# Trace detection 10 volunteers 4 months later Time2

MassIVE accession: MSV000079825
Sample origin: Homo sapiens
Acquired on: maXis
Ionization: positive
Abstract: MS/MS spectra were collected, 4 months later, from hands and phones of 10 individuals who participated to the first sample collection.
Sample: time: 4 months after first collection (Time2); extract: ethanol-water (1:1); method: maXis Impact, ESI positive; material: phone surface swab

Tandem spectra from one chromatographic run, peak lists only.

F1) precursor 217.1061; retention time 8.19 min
major, 25-100% at m/z 217.103.
minor, 0-25% at m/z 82.945	90.980	183.998	203.937.

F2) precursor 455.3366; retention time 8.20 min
major, 25-100% at m/z 453.330	455.335.
minor, 0-25% at m/z 123.118	153.085	165.166	171.132	173.140	216.927	242.921	313.279	320.870	379.327	413.281	414.273	422.299	429.285	437.330	439.342.

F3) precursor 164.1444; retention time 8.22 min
major, 25-100% at m/z 164.145.
minor, 0-25% at m/z 119.976	122.065	135.107	149.120.

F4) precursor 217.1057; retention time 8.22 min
major, 25-100% at m/z 217.106.
minor, 0-25% at m/z 147.380	155.257	189.155	214.597.

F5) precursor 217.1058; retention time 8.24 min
major, 25-100% at m/z 217.106.
minor, 0-25% at m/z 80.949	159.085.

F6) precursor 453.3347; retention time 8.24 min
major, 25-100% at m/z 433.269	451.313	451.807	453.332.
minor, 0-25% at m/z 90.982	123.114	191.175	201.159	214.082	217.121	288.207	311.166	355.271	360.319	385.225	430.915	450.294	450.780.

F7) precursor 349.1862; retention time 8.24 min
major, 25-100% at m/z 349.182.
minor, 0-25% at m/z 111.119	151.153	155.163	163.149	277.891	308.147	309.210	321.319	338.334.

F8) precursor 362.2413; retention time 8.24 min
major, 25-100% at m/z 226.946	362.242.
minor, 0-25% at m/z 90.974	99.117	123.118	149.020	158.962	219.013	241.060	243.209	315.195	319.005	319.115	319.243	340.112	342.311	360.319	360.368.

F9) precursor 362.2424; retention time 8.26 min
major, 25-100% at m/z 360.338	362.243.
minor, 0-25% at m/z 84.088	90.975	149.027	153.006	155.106	158.960	159.970	209.137	210.948	226.951	227.242	245.961	247.130	265.155	314.238	346.188.

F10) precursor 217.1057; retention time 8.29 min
major, 25-100% at m/z 217.105.
minor, 0-25% at m/z 80.950	90.974	175.110.

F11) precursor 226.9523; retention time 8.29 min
major, 25-100% at m/z 90.977	99.117	158.987	184.985.
minor, 0-25% at m/z 158.965	161.969.

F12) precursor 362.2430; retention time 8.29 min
major, 25-100% at m/z 362.242.
minor, 0-25% at m/z 90.975	149.020	150.025	158.973	203.142	226.952	253.281	279.124	294.943	302.153	332.336	355.203	360.311	360.335.

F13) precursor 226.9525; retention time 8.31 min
major, 25-100% at m/z 90.977	100.075	125.970	158.964	211.122.
minor, 0-25% at m/z 91.035	176.983	186.982	221.062	226.953.

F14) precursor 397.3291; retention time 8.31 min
major, 25-100% at m/z 397.329.
minor, 0-25% at m/z 83.083	90.976	91.056	95.085	150.128	151.107	175.147	208.970	249.029	287.161	329.227	352.373	365.745	379.324	395.177	395.221	395.380.

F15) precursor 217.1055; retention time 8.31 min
major, 25-100% at m/z 217.105.
minor, 0-25% at m/z 80.944	97.099	108.054	159.869	167.824.

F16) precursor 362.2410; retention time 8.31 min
major, 25-100% at m/z 362.242.
minor, 0-25% at m/z 90.978	149.023	150.019	158.964	220.113	226.952	239.053	243.116	267.275	276.245	279.117	321.041	321.237	342.215	343.317	349.198	360.332.

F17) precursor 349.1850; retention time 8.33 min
major, 25-100% at m/z 349.184.
minor, 0-25% at m/z 163.108	182.148	187.996	288.170	289.157	302.243	304.260	307.242	321.312	331.176	333.316	346.043	347.173	347.199.

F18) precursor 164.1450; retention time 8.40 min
major, 25-100% at m/z 164.144.
minor, 0-25% at m/z 95.082	123.509	160.597.

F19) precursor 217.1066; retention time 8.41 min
major, 25-100% at m/z 217.105.
minor, 0-25% at m/z 80.951	90.989	215.210.

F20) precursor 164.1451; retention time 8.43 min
major, 25-100% at m/z 164.144.
minor, 0-25% at m/z 80.949	91.059	135.102.

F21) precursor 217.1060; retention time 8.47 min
major, 25-100% at m/z 217.103.
minor, 0-25% at m/z 80.944	175.954.

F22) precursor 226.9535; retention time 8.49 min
major, 25-100% at m/z 90.978	90.991	111.117	143.963	158.966	169.074	212.176	226.952.
minor, 0-25% at m/z 146.107	159.097	184.985	186.971	206.186.

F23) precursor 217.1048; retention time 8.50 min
major, 25-100% at m/z 217.107.
minor, 0-25% at m/z 80.948	81.026	82.946	171.943	191.175.

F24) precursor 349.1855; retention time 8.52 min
major, 25-100% at m/z 349.183.
minor, 0-25% at m/z 97.005	110.104	250.183	269.035	293.887	304.257	307.260	309.077	321.317	333.229	337.161	347.137.

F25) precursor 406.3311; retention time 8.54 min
major, 25-100% at m/z 406.330.
minor, 0-25% at m/z 123.045	123.114	133.102	192.136	200.950	226.957	331.291	346.714	357.973	360.326	361.328	362.331	367.185	379.157	391.344	404.252	404.312.

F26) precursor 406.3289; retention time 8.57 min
major, 25-100% at m/z 360.325	406.331.
minor, 0-25% at m/z 97.103	135.001	149.056	157.100	158.969	191.180	226.948	248.075	337.105	339.250	345.784	361.328	365.284	367.217	376.321	404.156.

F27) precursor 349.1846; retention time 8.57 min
major, 25-100% at m/z 349.184.
minor, 0-25% at m/z 91.073	150.123	196.204	211.142	225.048	289.123	304.278	308.265	309.892	321.306	333.334	347.284.

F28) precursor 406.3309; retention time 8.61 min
major, 25-100% at m/z 360.322	406.332.
minor, 0-25% at m/z 153.169	179.107	180.115	184.011	200.955	237.124	348.179	361.173	367.147	376.310.

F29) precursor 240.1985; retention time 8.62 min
major, 25-100% at m/z 240.196.
minor, 0-25% at m/z 125.096	137.132	143.118	152.104	158.964	195.097	217.118.

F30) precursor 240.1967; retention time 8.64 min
major, 25-100% at m/z 240.196.
minor, 0-25% at m/z 95.089	97.107	107.084	139.113	165.896	181.161	182.172	224.123.

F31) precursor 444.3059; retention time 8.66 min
major, 25-100% at m/z 127.114	153.090	163.147	175.951	179.032	208.036	226.966	281.226	285.221	301.286	310.910	353.181	360.198	396.297	401.281	404.084	427.356	429.384.

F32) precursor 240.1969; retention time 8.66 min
major, 25-100% at m/z 85.096	158.962	225.162	240.196.
minor, 0-25% at m/z 152.109	181.161.

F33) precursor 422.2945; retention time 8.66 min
major, 25-100% at m/z 158.962	422.293.
minor, 0-25% at m/z 111.117	133.081	185.012	189.171	215.181	216.925	217.872	227.956	273.259	310.317	333.323	351.138	376.322	388.322	420.251	420.351.

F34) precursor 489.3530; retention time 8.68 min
major, 25-100% at m/z 226.953	233.114	487.331	489.352.
minor, 0-25% at m/z 118.046	150.128	158.967	174.108	216.921	234.122	235.130	352.889	381.272	434.293	456.175	456.817	486.309	487.376.

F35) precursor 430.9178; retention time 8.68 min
major, 25-100% at m/z 90.977	226.953	393.293.
minor, 0-25% at m/z 111.112	148.933	158.967	164.140	170.992	191.032	226.996	228.955	294.934	391.301	400.302	428.313	429.253	429.333	429.368.

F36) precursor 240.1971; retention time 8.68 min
major, 25-100% at m/z 89.059	90.974	132.989	158.967	181.161	240.197.
minor, 0-25% at m/z 97.099	128.107	179.104	183.181	199.123	199.230.

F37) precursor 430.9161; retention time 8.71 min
major, 25-100% at m/z 226.952	393.300.
minor, 0-25% at m/z 90.974	150.127	158.964	159.967	216.927	294.929	295.117	298.198	303.157	313.297	397.240	400.161	428.238	429.246	429.306	429.396.

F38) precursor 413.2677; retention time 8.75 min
major, 25-100% at m/z 413.265.
minor, 0-25% at m/z 95.089	107.082	150.126	151.119	153.127	159.111	161.138	185.131	213.156	216.921	247.233	255.207	301.137	303.133	378.266	395.362	411.372.

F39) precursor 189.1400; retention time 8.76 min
major, 25-100% at m/z 189.141.
minor, 0-25% at m/z 121.981	131.965	147.924	147.943	148.113	149.120	149.949	150.125	174.126.

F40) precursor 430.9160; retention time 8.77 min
major, 25-100% at m/z 90.978	158.964	226.953	362.934	365.125	429.244	429.308.
minor, 0-25% at m/z 169.100	182.893	227.950	228.964	294.956	311.292	331.262	335.846	393.283	415.363	429.371.

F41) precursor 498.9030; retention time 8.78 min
major, 25-100% at m/z 137.090	158.964	226.952	362.923	463.348	497.369.
minor, 0-25% at m/z 123.038	166.093	196.110	197.114	208.113	227.983	295.240	344.265	437.342	441.326	464.810	483.382.

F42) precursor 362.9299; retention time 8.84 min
major, 25-100% at m/z 158.963	226.951.
minor, 0-25% at m/z 90.977	159.965	228.952	301.904	334.160	343.309	360.387	361.215	361.317.

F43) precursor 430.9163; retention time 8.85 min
major, 25-100% at m/z 226.953	429.319.
minor, 0-25% at m/z 90.979	150.130	158.963	177.123	199.176	226.990	227.944	228.952	250.227	263.143	312.301	361.317	362.233	362.923	376.669	397.244.

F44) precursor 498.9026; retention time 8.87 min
major, 25-100% at m/z 90.975	151.127	158.965	226.949	247.931	294.939	349.294	351.071	353.274	362.930	376.102	383.284	388.346	430.928	496.310	496.828	497.379.
minor, 0-25% at m/z 395.442.

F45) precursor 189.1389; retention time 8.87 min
major, 25-100% at m/z 149.117	189.138.
minor, 0-25% at m/z 80.951	106.903	147.926	149.133	149.933	172.108	174.127	175.113.

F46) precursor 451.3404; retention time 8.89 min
major, 25-100% at m/z 451.337.
minor, 0-25% at m/z 161.094	226.948	277.786	336.850	381.298	382.291	382.326	385.278	403.281	404.925	405.306	420.789	435.348	446.956	448.868	449.163	449.210.

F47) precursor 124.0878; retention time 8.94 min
major, 25-100% at m/z 124.086.
minor, 0-25% at m/z 82.027	105.954.

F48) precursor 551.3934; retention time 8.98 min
major, 25-100% at m/z 551.391.
minor, 0-25% at m/z 142.936	226.940	236.139	239.128	263.237	294.946	295.152	313.177	333.185	349.979	388.244	415.274	441.925	537.518	548.410	548.859	549.409.

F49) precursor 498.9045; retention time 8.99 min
major, 25-100% at m/z 90.976	158.964	226.952	361.325	362.932	496.815	497.305	497.375.
minor, 0-25% at m/z 294.936	320.289	329.205	371.319	373.239	375.288	428.226	429.285	435.239	496.385.

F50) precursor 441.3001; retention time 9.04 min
major, 25-100% at m/z 441.298.
minor, 0-25% at m/z 90.978	158.964	175.152	215.181	226.945	238.905	275.237	301.258	315.167	333.098	350.340	372.164	390.695	395.909	438.763	439.342.

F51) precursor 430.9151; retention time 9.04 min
major, 25-100% at m/z 226.952	429.372.
minor, 0-25% at m/z 80.948	90.977	111.115	158.965	160.136	176.107	189.125	208.033	239.173	247.183	248.173	255.214	294.939	362.923	393.229	411.360.

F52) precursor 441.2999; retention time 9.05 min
major, 25-100% at m/z 441.299.
minor, 0-25% at m/z 154.821	181.121	183.111	189.007	189.166	218.916	221.199	226.957	278.257	315.160	316.168	348.897	352.684	368.369	371.159	376.326	439.339.

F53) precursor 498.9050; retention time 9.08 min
major, 25-100% at m/z 90.977	158.963	226.952	362.926	430.921.
minor, 0-25% at m/z 150.128	227.062	227.952	230.934	294.936	365.274	371.166	383.334	425.291	455.406	456.311	461.333	497.374.

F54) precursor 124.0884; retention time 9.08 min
major, 25-100% at m/z 124.087.
minor, 0-25% at m/z 80.894	82.946	105.952.

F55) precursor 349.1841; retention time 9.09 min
major, 25-100% at m/z 349.182.
minor, 0-25% at m/z 123.115	128.114	163.144	193.139	232.064	235.197	268.261	280.998	282.066	283.878	294.265	304.256	304.280	321.302	322.311	335.681	343.142.

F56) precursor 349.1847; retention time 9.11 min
major, 25-100% at m/z 349.184.
minor, 0-25% at m/z 126.137	151.129	154.121	197.187	224.204	255.000	301.154	303.247	305.160	305.254	310.158	318.702	321.311	347.217.

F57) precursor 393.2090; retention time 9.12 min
major, 25-100% at m/z 158.967	159.974	165.125	226.953	259.135	280.072	321.083	321.883	378.343	393.209.
minor, 0-25% at m/z 270.103	373.823	388.906	390.269	390.336	391.359.

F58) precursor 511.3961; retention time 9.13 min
major, 25-100% at m/z 511.400.
minor, 0-25% at m/z 90.979	142.941	174.936	240.899	285.211	301.223	335.273	340.354	441.299	442.294	443.308	471.383	472.370	508.339	509.210	509.295	509.364.

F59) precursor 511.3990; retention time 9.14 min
major, 25-100% at m/z 511.394.
minor, 0-25% at m/z 86.102	103.015	142.935	226.951	258.153	308.842	441.298	441.348	442.296	444.313	471.387	477.797	507.868	508.380	509.283	509.350	509.840.

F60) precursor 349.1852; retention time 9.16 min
major, 25-100% at m/z 349.185.
minor, 0-25% at m/z 109.099	142.162	240.239	273.148	281.954	282.904	294.765	294.997	303.303	309.735	331.176	333.305	347.133	347.178.

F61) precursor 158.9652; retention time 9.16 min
major, 25-100% at m/z 90.977.
minor, 0-25% at m/z 131.963	135.979	158.966.

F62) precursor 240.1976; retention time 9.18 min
major, 25-100% at m/z 240.196.
minor, 0-25% at m/z 107.088	123.078	125.101	130.011	138.089	152.105	169.069	172.056	181.159	219.129	222.191.

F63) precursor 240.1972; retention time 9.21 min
major, 25-100% at m/z 240.197.
minor, 0-25% at m/z 90.980	96.093	97.103	125.094	139.115	152.107	153.164	166.117	169.139	181.158	182.162	223.183	225.138.

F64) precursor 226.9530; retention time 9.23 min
major, 25-100% at m/z 90.977	158.965.
minor, 0-25% at m/z 91.075	91.981	97.104	98.961	99.969	108.983	142.987	143.959	145.960	148.118	159.007	159.155	159.966	184.201	184.988	226.954.

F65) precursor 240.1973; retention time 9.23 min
major, 25-100% at m/z 240.196.
minor, 0-25% at m/z 92.976	97.109	125.100	163.147	181.164	182.162	198.183	209.111	222.182	223.147	224.076.

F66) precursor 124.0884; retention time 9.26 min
major, 25-100% at m/z 105.956	124.087.
minor, 0-25% at m/z 82.027.

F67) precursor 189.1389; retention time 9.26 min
major, 25-100% at m/z 189.139.
minor, 0-25% at m/z 106.907	129.984	130.975	147.927	147.970	149.120	164.975	173.102	175.211	176.020.

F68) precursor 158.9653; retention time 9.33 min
major, 25-100% at m/z 90.977.
minor, 0-25% at m/z 137.979.

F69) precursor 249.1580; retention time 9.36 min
major, 25-100% at m/z 249.159.
minor, 0-25% at m/z 193.009.

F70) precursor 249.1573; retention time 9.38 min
major, 25-100% at m/z 123.096	190.057	208.177	249.155.
minor, 0-25% at m/z 246.801.

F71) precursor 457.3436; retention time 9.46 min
major, 25-100% at m/z 150.123	233.096	393.205	455.327	457.341.
minor, 0-25% at m/z 197.979	288.255	320.966	321.212	330.988	352.915	388.856	395.363	444.493	453.336	454.294	454.981	455.215.

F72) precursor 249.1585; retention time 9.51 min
major, 25-100% at m/z 128.139	249.158.
minor, 0-25% at m/z 80.948	90.976	189.119	221.228.

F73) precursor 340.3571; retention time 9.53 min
major, 25-100% at m/z 340.359.
minor, 0-25% at m/z 95.087	201.201	227.179	242.254	251.160	271.141	323.316	338.335.

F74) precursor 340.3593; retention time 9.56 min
major, 25-100% at m/z 340.358.
minor, 0-25% at m/z 118.969	134.999	148.935	158.962	186.890	214.213	216.919	241.234	251.227	258.886	270.274	316.309	338.338.
